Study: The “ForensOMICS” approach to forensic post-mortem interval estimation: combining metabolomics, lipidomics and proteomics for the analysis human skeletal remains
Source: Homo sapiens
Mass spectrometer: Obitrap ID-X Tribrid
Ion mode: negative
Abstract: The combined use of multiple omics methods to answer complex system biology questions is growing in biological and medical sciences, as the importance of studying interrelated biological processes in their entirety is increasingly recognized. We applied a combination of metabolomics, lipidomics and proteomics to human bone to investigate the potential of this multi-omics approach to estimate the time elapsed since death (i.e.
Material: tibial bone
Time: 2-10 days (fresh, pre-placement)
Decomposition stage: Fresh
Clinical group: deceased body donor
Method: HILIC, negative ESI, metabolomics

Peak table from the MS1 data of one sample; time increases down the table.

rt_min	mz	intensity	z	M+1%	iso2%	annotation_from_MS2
1.47	378.274	2.2e6	1	8	3
1.47	658.397	3.2e5	1	47	19
1.47	544.311	2.7e5	1	37	12
1.47	405.266	2.5e5	1	21	-
1.52	412.121	7.6e5	-	-	-
1.60	445.258	5.3e6	1	29	3
1.60	559.344	1.3e6	1	39	10
1.60	517.298	5.4e5	1	35	-
1.60	684.337	3.3e5	1	49	-
1.61	489.285	5.6e5	1	30	-
1.61	726.384	3.9e5	1	48	23
1.62	612.298	3.3e5	1	37	-
1.63	604.221	2.6e5	-	-	-
1.64	482.185	3.2e5	1	18	-
1.64	553.222	2.9e5	-	-	-
1.64	593.255	2.7e5	1	47	-
1.64	581.217	2.6e5	-	-	-
1.65	362.968	1.4e6	1	8	-
1.65	441.158	7.7e5	1	17	-
1.65	443.224	5.4e5	-	-	-
1.65	441.209	4.0e5	-	-	-
1.65	394.974	3.8e5	-	-	-
1.65	510.180	3.4e5	1	24	-
1.65	385.132	3.4e5	-	-	-
1.65	512.196	2.9e5	-	-	-
1.65	536.235	2.6e5	-	-	-	C24H34N5O9-
1.65	496.201	2.5e5	1	41	-
1.65	524.195	2.5e5	1	45	-
1.66	368.975	1.3e6	1	6	-
1.66	427.143	3.2e5	-	-	-
1.66	399.148	2.4e5	-	-	-
1.67	412.965	3.2e6	1	9	-
1.67	354.127	3.3e5	-	-	-
1.68	373.171	2.8e5	-	-	-
1.69	462.961	9.2e5	1	9	-
1.69	353.231	4.6e5	-	-	-
1.70	476.977	3.3e5	-	-	-
1.70	803.068	2.8e5	1	52	20
1.73	666.057	9.3e6	1	48	15
1.73	664.063	4.2e5	1	38	-
1.73	355.228	2.8e5	1	29	-
1.75	371.279	4.2e5	1	26	-
1.79	421.278	3.4e5	-	-	-
1.80	513.017	3.9e5	-	-	-
1.81	421.224	4.2e5	1	19	-
1.82	365.139	3.3e5	1	21	-
1.83	379.154	1.1e6	1	20	4
1.83	583.116	2.6e5	1	23	-
1.84	384.934	8.0e5	1	9	-
1.84	452.921	7.2e5	-	-	-
1.84	447.141	4.6e5	1	26	-
1.84	353.199	4.1e5	1	29	-
1.84	588.895	4.1e5	1	11	-
1.84	379.209	3.8e5	1	19	-
1.84	515.129	3.1e5	1	21	-
1.85	520.908	6.9e5	1	8	-
1.85	363.214	3.5e5	1	27	-
1.85	656.883	2.7e5	1	17	-
1.88	397.224	3.8e5	1	21	-
1.90	441.250	2.7e5	1	21	-
1.92	393.170	8.1e5	-	-	-
1.92	461.157	3.0e5	1	27	-
1.92	447.062	3.1e5	1	36	28
1.94	371.064	7.0e5	1	28	17
1.97	387.285	3.5e5	1	20	-
1.97	431.263	3.2e5	1	30	-
1.98	489.276	2.1e6	1	32	6
1.98	407.186	5.9e5	1	23	-
2.00	365.216	3.3e5	1	17	-
2.01	381.229	4.1e5	1	17	-
2.01	415.268	3.9e5	1	20	-
2.04	425.256	3.0e5	1	26	-
2.05	473.281	1.9e6	1	29	5	C28H42O4P-
2.05	615.009	8.5e5	1	14	2
2.08	433.279	3.5e5	1	22	-
2.09	365.229	2.8e5	1	24	-
2.10	489.276	1.6e6	1	29	6
2.10	417.284	5.3e5	1	26	-
2.10	363.219	3.0e5	1	20	-
2.17	681.001	4.5e5	1	19	-
2.17	481.352	4.1e5	1	28	-	C28H49O6-
2.19	419.049	3.4e5	1	36	-
2.22	373.044	4.5e5	1	29	17
2.22	729.513	2.8e5	1	34	-
2.23	555.388	3.1e5	1	41	-	C31H55O8-
2.23	564.328	3.1e5	1	35	7	LPC 18:2, C26H50NO7P [M+HCOO]-
2.23	567.388	2.5e5	1	36	-	C32H55O8-
2.28	471.331	2.6e5	1	28	-	C26H47O7-
2.28	727.497	2.4e5	-	-	-
2.30	581.404	2.5e5	-	-	-	C33H57O8-
2.32	497.347	6.5e5	1	30	8	C28H49O7-
2.32	479.336	2.5e5	-	-	-	C28H47O6-
2.35	655.440	4.2e5	1	38	-
2.35	469.315	3.7e5	1	29	-
2.36	681.456	3.8e5	1	47	-
2.38	523.362	3.9e5	1	32	-	C30H51O7-
2.40	669.456	1.3e6	1	42	11
2.40	447.062	4.6e5	1	37	21
2.42	540.329	1.1e7	1	28	6
2.42	695.472	1.2e6	1	44	-
2.42	608.316	7.6e5	1	27	7	C26H52NNaO11P-
2.42	676.303	3.8e5	1	27	10
2.42	701.424	2.6e5	1	50	-
2.44	566.344	2.9e6	1	30	6	LPC 18:1, C26H52NO7P [M+HCOO]-
2.51	485.347	4.7e5	1	32	-	C27H49O7-
2.51	809.575	3.7e5	1	58	-
2.55	511.362	7.6e5	1	34	7
2.55	524.334	3.0e5	1	35	-
2.56	416.373	5.4e6	1	26	4
2.56	439.341	4.5e5	1	30	-	C26H47O5-
2.56	683.471	3.4e5	-	-	-
2.56	725.482	3.3e5	1	65	-
2.56	554.344	2.7e5	1	33	-
2.59	499.362	2.7e6	1	32	-	C28H51O7-
2.60	581.138	6.0e5	1	48	30
2.60	709.487	4.1e5	-	-	-
2.61	436.281	2.7e5	1	21	-	C21H43NO6P-
2.62	525.378	4.3e6	1	32	6	C30H53O7-
2.62	526.350	1.1e6	1	31	6	C25H53NO8P-
2.62	463.341	2.9e5	1	25	-	C28H47O5-
2.66	552.365	9.9e5	1	31	6
2.69	641.461	4.4e5	1	44	11
2.72	667.477	4.1e5	1	43	-
2.73	697.487	2.7e5	1	40	-
2.75	797.576	3.4e5	-	-	-
2.79	568.360	9.9e6	1	29	6
2.79	823.591	5.3e5	1	52	-
2.79	639.446	4.7e5	1	34	-
2.80	465.302	9.0e5	1	33	-
2.80	636.347	7.6e5	1	31	8
2.80	704.335	3.5e5	1	37	-
2.82	355.157	1.2e6	1	23	-
2.82	665.461	3.9e5	1	43	-
2.83	659.471	6.2e5	1	36	15
2.83	827.585	4.8e5	1	54	17
2.86	811.591	3.0e6	1	50	13
2.86	727.497	6.0e5	1	51	-
2.86	825.570	3.3e5	1	59	-
2.87	377.271	9.3e6	1	23	6
2.87	837.606	3.3e6	1	51	17
2.87	685.487	1.6e6	1	43	12
2.87	381.172	1.6e6	1	27	-
2.87	653.461	1.3e6	1	37	-
2.87	367.242	8.2e5	1	24	38
2.87	809.576	7.9e5	1	54	-
2.87	480.308	7.6e5	1	22	-
2.87	835.591	6.4e5	1	59	-
2.87	613.521	5.1e5	1	37	-
2.87	563.502	5.1e5	1	41	-
2.87	658.397	5.0e5	1	57	-
2.87	394.261	4.7e5	1	19	-
2.87	853.601	4.7e5	1	48	-
2.87	675.459	4.5e5	1	48	39
2.87	683.471	4.4e5	1	43	-
2.87	851.585	3.6e5	1	52	-
2.87	616.350	3.3e5	1	59	19
2.87	701.478	3.1e5	-	-	-
2.87	699.464	2.9e5	-	-	-
2.87	544.311	2.8e5	1	37	-
2.87	627.409	2.6e5	1	39	29	C34H59O10-
2.87	821.575	2.5e5	-	-	-
2.88	702.479	4.5e5	1	37	-
2.89	711.503	5.9e5	1	51	-
2.91	679.477	7.7e5	1	49	-
2.93	370.295	3.6e5	1	23	-
2.98	655.157	1.2e6	1	56	38
3.04	527.393	5.3e5	1	32	5	C30H55O7-
3.09	554.381	3.9e5	1	29	6
3.10	791.565	3.2e5	1	52	-
3.30	795.595	3.6e5	-	-	-
3.30	807.596	3.1e5	-	-	-
3.36	567.534	2.9e5	1	37	-	C36H71O4-
3.36	615.537	2.8e5	1	37	-
3.38	479.372	7.6e6	1	32	6	C29H51O5-
3.38	687.503	3.2e6	1	40	10	C38H71O10-
3.38	383.188	1.7e6	1	28	3
3.38	704.494	1.4e6	-	-	-
3.38	525.378	1.2e6	1	33	7	C30H53O7-
3.38	677.474	9.6e5	1	41	39
3.38	729.512	4.2e5	-	-	-
3.38	686.490	2.9e5	-	-	-
3.39	515.349	3.5e6	1	33	29
3.39	367.242	6.3e5	1	24	42
3.39	542.368	2.1e6	1	39	7
3.41	713.519	4.0e6	1	48	13
3.41	703.490	1.6e6	-	-	-
3.41	730.510	1.6e6	1	40	13
3.41	705.493	7.8e5	1	34	-
3.41	711.503	7.0e5	1	52	-
3.41	685.487	6.9e5	-	-	-
3.41	702.479	5.6e5	-	-	-
3.41	701.478	5.3e5	-	-	-
3.41	728.496	4.3e5	-	-	-
3.41	839.622	4.3e5	-	-	-
3.41	727.497	4.3e5	-	-	-
3.41	675.459	3.1e5	1	37	-
3.41	845.610	2.5e5	-	-	-
3.44	639.355	4.3e5	1	46	-
3.45	849.606	4.2e5	1	63	-
3.45	827.495	4.0e5	1	72	22
3.50	729.176	1.2e6	1	66	48
3.51	875.622	2.5e5	1	64	-
3.55	833.612	4.7e5	-	-	-
3.58	427.232	4.2e6	1	29	6
3.58	417.204	4.8e5	1	28	40
3.58	381.227	2.5e5	1	31	-
3.59	792.569	2.9e5	-	-	-
3.61	859.627	2.6e5	1	56	-
3.62	791.566	5.2e5	-	-	-	C46H79O10-
3.62	794.584	3.3e5	-	-	-
3.63	809.612	3.1e5	1	58	-
3.63	747.539	2.4e5	1	48	-
3.65	793.580	6.8e5	-	-	-
3.69	819.596	8.0e5	1	52	-	C48H83O10-
3.69	817.581	5.0e5	1	51	-	C48H81O10-
3.69	961.601	3.6e5	1	59	22
3.70	667.477	3.8e5	1	41	-
3.75	821.611	6.0e5	1	50	-
3.79	999.731	3.2e5	1	60	18
3.79	693.492	3.1e5	1	50	-
3.82	851.622	3.3e5	1	55	-
3.82	847.627	3.1e5	1	51	-
3.88	1025.747	3.2e5	1	61	26
3.89	835.627	3.9e5	-	-	-	C49H87O10-
3.89	368.081	2.7e5	1	21	-
4.03	767.565	3.2e5	1	54	-	C44H79O10-
4.15	749.555	4.0e5	1	48	-
4.16	715.534	3.4e5	1	47	14
4.23	803.194	1.2e6	1	76	63
4.23	751.570	6.0e5	1	46	13	C44H79O9-
4.24	1151.701	4.3e5	1	63	26
4.33	793.581	7.6e5	1	55	-	C46H81O10-
4.34	777.586	1.5e6	1	51	-
4.36	667.477	6.7e5	-	-	-
4.38	819.597	1.1e6	1	55	-	C48H83O10-
4.38	668.480	2.8e5	-	-	-
4.45	684.467	2.4e5	-	-	-
4.46	669.492	5.4e5	1	46	-
4.48	651.482	2.9e5	1	42	-
4.53	803.601	1.2e6	-	-	-
4.53	693.492	8.6e5	1	48	-
4.53	775.570	4.9e5	1	57	-
4.53	710.483	3.1e5	1	42	-
4.54	712.498	2.5e5	1	39	-
4.55	695.507	9.8e5	1	45	-
4.55	801.586	4.0e5	1	59	-
4.59	765.586	4.2e5	1	49	-
4.60	781.580	2.8e5	1	49	14
4.65	505.330	3.0e5	1	36	7
4.69	804.605	6.3e5	-	-	-
4.69	755.565	2.9e5	-	-	-
4.77	779.601	1.6e6	1	49	11
4.88	765.585	3.8e5	-	-	-
4.95	795.597	1.4e6	1	50	15	C46H83O10-
4.96	791.602	4.1e5	1	59	-
5.04	821.612	9.8e5	1	56	15	C48H85O10-
5.10	779.601	2.9e6	1	50	12	C46H83O9-
5.18	877.212	1.1e6	1	80	67
5.20	805.617	2.9e6	1	53	15
5.21	777.586	8.7e5	1	53	-
5.30	719.533	2.9e6	1	43	11
5.30	803.602	7.7e5	1	51	-
5.31	787.520	2.6e5	1	43	11
5.33	669.493	1.3e6	1	42	13
5.41	686.483	2.8e5	1	47	-
5.41	651.482	2.5e5	1	48	-
5.44	695.508	2.4e6	1	44	-
5.44	745.548	2.1e6	1	45	13	C40H78N2O8P-
5.44	712.498	3.5e5	-	-	-
5.46	685.479	3.3e5	-	-	-
5.49	653.498	5.7e5	1	43	-
5.50	789.586	4.5e5	1	54	-
5.56	1001.689	2.9e5	1	70	-
5.58	679.513	1.1e6	1	48	-
5.63	677.497	3.4e5	1	51	-
5.64	523.362	3.5e5	1	38	-
5.67	705.528	2.8e5	1	49	-
5.78	572.430	1.2e6	1	39	9
5.83	789.586	5.9e5	1	56	-
5.84	778.590	3.4e5	-	-	-
5.88	733.548	2.2e6	1	44	11
5.89	807.596	2.9e5	1	54	-
5.90	801.535	2.5e5	1	43	-
5.91	815.602	5.0e5	1	63	-
5.93	655.513	5.2e5	1	42	13
5.99	677.498	2.7e5	1	45	-
6.03	681.529	7.4e5	1	46	12
6.04	765.586	7.8e5	1	43	14
6.08	779.601	9.9e5	1	46	14	C46H83O9-
6.08	763.561	8.1e5	1	49	-
6.08	1023.730	5.8e5	1	64	-
6.08	833.612	3.5e5	1	60	-
6.08	751.571	3.2e5	1	47	-
6.08	1007.735	6.9e5	1	69	-
6.08	1068.665	3.3e5	1	56	19	C53H98NO20-
6.08	841.617	2.9e5	1	61	27
6.10	977.688	2.8e5	-	-	-
6.11	671.508	8.4e5	1	41	-
6.13	996.702	3.8e5	-	-	-
6.14	951.231	1.1e6	1	85	82
6.15	777.586	9.3e5	1	49	-
6.19	697.524	1.1e6	1	48	13
6.22	803.602	6.6e5	1	58	-
6.25	665.498	3.9e5	1	43	20
6.26	807.630	5.6e5	1	42	10
6.26	995.699	5.4e5	-	-	-
6.29	655.513	9.0e5	1	45	10
6.29	1021.715	6.6e5	1	69	-
6.29	1005.720	6.2e5	-	-	-
6.29	691.513	5.8e5	-	-	-
6.37	681.529	1.9e6	1	43	12
6.37	906.613	8.5e5	1	45	15	C47H88NO15-
6.38	849.606	2.5e5	1	53	-
6.40	829.616	4.5e5	1	57	-
6.40	750.526	2.5e5	1	47	14
6.41	693.528	2.6e5	1	45	-
6.43	707.544	1.2e6	1	48	13
6.44	747.563	5.1e7	1	45	11
6.44	815.550	3.7e6	1	46	12
6.44	791.601	1.1e6	-	-	-
6.44	687.538	7.6e5	1	45	9
6.44	883.537	7.3e5	-	-	-
6.44	737.535	5.7e5	1	39	39
6.44	877.520	5.2e5	1	40	11
6.44	833.612	4.1e5	1	58	-
6.47	792.605	5.4e5	-	-	-
6.47	799.528	3.6e5	1	36	9
6.47	719.544	3.3e5	1	45	13
6.47	884.541	3.2e5	-	-	-
6.47	653.497	2.8e5	1	44	-
6.51	1003.704	3.4e5	1	72	-
6.51	859.627	2.4e5	1	57	-
6.52	776.542	7.9e5	1	52	13
6.52	717.529	3.6e5	1	46	-
6.52	826.558	3.1e5	1	47	13
6.53	817.617	2.6e6	1	53	-
6.53	809.612	1.1e6	1	51	12
6.53	999.728	6.3e5	1	58	-
6.57	679.513	1.5e6	1	46	-	C40H71O8-
6.57	773.579	1.1e6	1	52	13	SM 36:2;O2, C41H81N2O6P [M+HCOO]-
6.58	983.734	7.4e5	-	-	-
6.60	843.633	1.2e6	1	59	18
6.60	835.627	1.1e6	1	49	16
6.60	831.633	3.1e5	-	-	-
6.61	1025.745	4.6e5	1	57	23
6.61	984.739	4.4e5	-	-	-
6.61	753.549	2.5e5	-	-	-
6.62	707.544	1.6e6	-	-	-
6.65	705.529	1.5e6	1	48	-
6.66	708.548	7.5e5	1	27	-
6.66	1009.751	6.9e5	1	67	25
6.66	781.580	6.0e5	1	47	13
6.66	767.601	3.2e5	1	46	-
6.70	807.596	5.1e5	1	60	-
6.71	802.558	3.0e6	1	47	12
6.71	823.627	6.6e5	-	-	-
6.71	998.717	4.6e5	-	-	-
6.71	870.544	3.3e5	1	46	15
6.72	733.560	1.9e6	1	52	14
6.72	967.740	6.1e5	1	61	18
6.73	779.565	2.5e5	-	-	-
6.74	571.467	8.4e5	-	-	-
6.74	997.714	6.8e5	-	-	-
6.74	791.602	6.6e5	1	52	-
6.74	824.631	3.5e5	-	-	-
6.74	950.698	2.6e5	1	42	-
6.74	821.612	2.5e5	-	-	-
6.75	554.477	4.5e6	1	37	8	C33H64NO5-
6.75	544.448	1.2e6	1	35	28
6.75	668.454	6.0e5	1	47	16
6.75	622.464	2.8e5	1	34	-
6.76	851.621	2.5e5	-	-	-
6.77	779.602	9.1e5	1	50	-
6.77	837.642	6.3e5	1	46	14
6.80	993.756	8.4e5	1	60	23
6.80	949.694	4.0e5	-	-	-
6.81	817.617	1.7e6	1	54	-
6.81	744.561	7.7e5	1	54	15	C41H78NO10-
6.82	749.579	6.7e6	1	42	11
6.82	731.545	1.2e6	1	50	-
6.82	817.567	7.0e5	1	49	9	C41H83N2NaO10P-
6.82	849.643	6.0e5	1	59	-
6.82	809.612	5.4e5	1	51	-
6.82	873.605	2.6e5	1	68	-
6.83	805.618	3.3e6	1	55	16
6.84	843.633	1.0e6	1	56	20
6.87	580.492	4.1e6	1	38	8	C35H66NO5-
6.87	851.563	2.8e5	1	51	13
6.88	835.627	1.2e6	1	57	-
6.88	570.464	1.0e6	-	-	-
6.88	597.483	7.7e5	1	38	9
6.88	572.462	3.5e5	1	37	-
6.89	759.575	9.0e5	1	53	-
6.89	694.470	6.2e5	1	47	16
6.89	693.529	2.7e5	1	44	-
6.90	831.633	1.7e6	1	57	-
6.92	861.643	6.1e5	1	59	-
6.93	719.544	3.0e5	-	-	-
6.94	1025.249	1.1e6	1	87	87
6.97	761.579	3.0e6	1	41	19
